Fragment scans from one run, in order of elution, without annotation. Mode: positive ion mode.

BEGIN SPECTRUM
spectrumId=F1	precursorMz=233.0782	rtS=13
|MZ|I(rel)|
|-----|-----|
|84.9609|100|
|102.9673|9|
|120.9824|10|
|124.9411|9|
|138.9922|18|
|140.9161|6|
|142.9476|21|
|149.0022|8|
|150.9760|12|
|155.0134|10|
|158.9269|7|
|160.9612|17|
|163.9874|7|
|168.9873|22|
|170.9465|9|
|176.9097|7|
|178.9702|40|
|184.9986|9|
|190.9525|7|
|192.8862|9|
|194.9449|17|
|196.9829|21|
|198.9407|14|
|206.9354|6|
|206.9672|13|
|214.9560|7|
|216.9499|10|
|224.9734|18|
END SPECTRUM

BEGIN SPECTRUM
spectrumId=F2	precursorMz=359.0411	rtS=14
|MZ|I(rel)|
|-----|-----|
|126.9736|17|
|132.0025|32|
|146.0154|15|
|164.9196|9|
|174.0113|5|
|175.0448|7|
|178.0416|5|
|180.9037|9|
|189.0624|14|
|199.9902|33|
|203.0746|5|
|204.0233|33|
|217.0527|5|
|226.0056|7|
|243.0307|11|
|255.0299|28|
|257.0494|18|
|269.0452|100|
|270.0472|11|
|271.0664|6|
|283.0253|5|
|287.0567|9|
|299.0137|5|
|301.0328|55|
|302.0370|6|
|313.0252|8|
|315.0507|7|
|359.0396|54|
END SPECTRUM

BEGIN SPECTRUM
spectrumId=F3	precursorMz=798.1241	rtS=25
|MZ|I(rel)|
|-----|-----|
|160.0745|100|
|161.0782|10|
|177.1010|8|
|622.0281|20|
|623.0314|3|
END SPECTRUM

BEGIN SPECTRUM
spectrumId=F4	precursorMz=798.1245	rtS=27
|MZ|I(rel)|
|-----|-----|
|160.0749|100|
|161.0788|11|
|177.1015|9|
|622.0283|20|
|623.0347|2|
END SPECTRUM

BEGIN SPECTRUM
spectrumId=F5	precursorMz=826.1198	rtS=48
|MZ|I(rel)|
|-----|-----|
|146.0591|3|
|188.0699|29|
|189.0726|3|
|205.0969|7|
|540.0053|2|
|622.0283|100|
|623.0300|11|
END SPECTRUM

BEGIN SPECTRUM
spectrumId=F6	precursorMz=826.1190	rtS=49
|MZ|I(rel)|
|-----|-----|
|146.0585|2|
|188.0693|27|
|189.0730|3|
|205.0956|9|
|622.0289|100|
|623.0319|13|
END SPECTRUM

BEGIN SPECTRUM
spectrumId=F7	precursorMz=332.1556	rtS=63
|MZ|I(rel)|
|-----|-----|
|105.0334|46|
|106.0376|7|
|116.0718|5|
|133.0047|5|
|133.0452|5|
|149.0584|100|
|149.0959|5|
|150.0643|5|
|151.0271|5|
|158.0886|5|
|170.0558|6|
|172.1220|5|
|175.1196|15|
|190.9554|5|
|195.0458|5|
|215.8481|6|
|225.0345|5|
|231.2108|5|
|249.1436|5|
|262.0794|5|
END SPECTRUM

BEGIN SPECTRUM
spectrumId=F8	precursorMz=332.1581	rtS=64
|MZ|I(rel)|
|-----|-----|
|47.9971|4|
|97.0632|6|
|99.0787|5|
|105.0346|45|
|133.0982|5|
|148.9924|4|
|149.0586|100|
|150.0619|4|
|159.0839|6|
|160.0737|5|
|160.1170|5|
|170.0580|14|
|175.1181|4|
|199.0322|5|
|215.1515|4|
|220.0918|4|
|234.9832|5|
|244.9510|4|
|267.1710|5|
|268.1406|8|
|273.1059|4|
|304.1859|5|
|315.2167|5|
|329.1935|6|
END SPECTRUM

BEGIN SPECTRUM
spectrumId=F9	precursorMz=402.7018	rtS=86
|MZ|I(rel)|
|-----|-----|
|110.0704|60|
|115.0855|16|
|119.0565|10|
|130.0461|8|
|135.0682|10|
|136.0753|91|
|137.0805|10|
|158.0898|8|
|174.0930|24|
|175.1186|33|
|176.1156|9|
|182.1030|8|
|183.1500|12|
|192.1031|10|
|193.0977|11|
|201.1239|20|
|229.1538|13|
|236.0764|9|
|237.1215|42|
|253.0936|14|
|284.0939|8|
|288.2003|100|
|288.2590|9|
|289.1992|11|
|301.1290|10|
|313.2030|13|
|343.6628|8|
|361.1963|9|
END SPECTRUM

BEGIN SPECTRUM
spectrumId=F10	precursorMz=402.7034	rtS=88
|MZ|I(rel)|
|-----|-----|
|110.0712|100|
|121.0283|15|
|136.0746|68|
|149.0579|7|
|156.0900|12|
|156.1087|11|
|158.0883|8|
|174.0894|16|
|175.1170|54|
|175.1935|7|
|181.1080|8|
|192.1000|24|
|193.1029|8|
|201.1241|40|
|212.1289|11|
|228.1122|10|
|237.1219|44|
|244.1131|7|
|253.0926|42|
|253.1668|12|
|271.1787|14|
|284.1042|9|
|288.2040|79|
|313.1949|9|
|331.2198|9|
|334.6620|7|
|344.1662|9|
|348.1655|21|
END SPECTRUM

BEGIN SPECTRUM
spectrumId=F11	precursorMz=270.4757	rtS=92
|MZ|I(rel)|
|-----|-----|
|91.0552|27|
|94.0389|5|
|95.0602|8|
|110.0704|100|
|111.0742|7|
|113.0681|7|
|116.0683|8|
|119.0491|20|
|136.0524|6|
|136.0758|28|
|141.1002|5|
|144.0443|10|
|146.0559|9|
|147.0430|7|
|156.1044|7|
|158.0926|8|
|162.0536|7|
|164.1496|5|
|175.1181|16|
|181.1067|7|
|184.0797|6|
|189.1275|5|
|192.0659|5|
|201.1226|25|
|202.1308|6|
|228.1107|10|
|253.0953|21|
|253.1606|7|
END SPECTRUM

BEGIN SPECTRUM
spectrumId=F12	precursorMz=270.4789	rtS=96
|MZ|I(rel)|
|-----|-----|
|83.0637|11|
|91.0564|15|
|93.0458|11|
|107.0497|10|
|110.0713|100|
|110.0949|7|
|113.0734|6|
|119.0499|28|
|120.0533|6|
|133.0934|6|
|136.0531|7|
|136.0753|34|
|137.0528|9|
|137.0737|7|
|140.9873|6|
|153.0756|6|
|156.1041|7|
|158.0921|10|
|162.0579|16|
|175.1175|47|
|176.0860|7|
|176.1192|8|
|201.1220|25|
|228.1216|10|
|235.0818|8|
|238.1600|6|
|253.0662|8|
|253.0945|16|
END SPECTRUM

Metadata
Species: Mus musculus
Mass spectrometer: impact
Material: caecum tissue
Extract: methanol-water (1:1)
Health: colorectal cancer
Method: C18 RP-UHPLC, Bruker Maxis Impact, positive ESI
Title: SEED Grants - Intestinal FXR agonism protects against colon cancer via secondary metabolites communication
